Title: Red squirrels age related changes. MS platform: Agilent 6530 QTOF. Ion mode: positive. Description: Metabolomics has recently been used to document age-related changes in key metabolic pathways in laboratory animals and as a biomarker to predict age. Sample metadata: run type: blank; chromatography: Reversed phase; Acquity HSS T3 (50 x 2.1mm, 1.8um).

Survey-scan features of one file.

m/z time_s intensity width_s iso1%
613.445 1373 7.5e4 9 41
395.221 1373 6.0e4 5 23
471.348 1373 4.7e4 3 -
678.471 1373 3.6e4 3 42
633.464 1373 3.6e4 23 41
295.197 1373 3.1e4 4 19
336.221 1373 2.6e4 4 -
503.379 1373 2.3e4 3 35
408.309 1374 1.1e5 3 26
535.398 1374 7.0e4 3 34
589.445 1374 6.6e4 9 -
228.196 1374 3.9e4 3 16
635.483 1374 3.6e4 6 37
491.372 1374 5.8e5 6 30
143.959 1376 2.8e4 3 -
184.986 1376 2.3e4 3 -
597.451 1377 4.6e4 5 41
615.462 1377 4.7e5 6 39
437.361 1377 2.6e4 3 29
489.356 1378 7.8e4 3 30
575.464 1378 3.5e4 4 40
631.450 1378 3.0e4 17 40
546.376 1378 2.6e4 2 -
283.263 1378 2.4e4 3 -
515.374 1378 1.0e5 3 32
471.348 1378 9.5e4 5 30
543.403 1378 6.5e4 13 35
577.481 1378 5.5e4 6 -
321.211 1378 4.8e4 5 19
317.248 1378 4.4e4 3 22
603.462 1378 4.2e4 4 38
545.417 1378 4.0e4 5 -
879.740 1378 3.4e4 9 52
364.207 1378 3.2e4 4 33
703.564 1378 3.2e4 13 51
591.460 1379 1.0e5 6 36
380.210 1379 6.5e4 5 23
812.542 1379 4.2e4 4 49
381.297 1379 4.0e4 3 30
828.538 1379 2.8e4 4 46
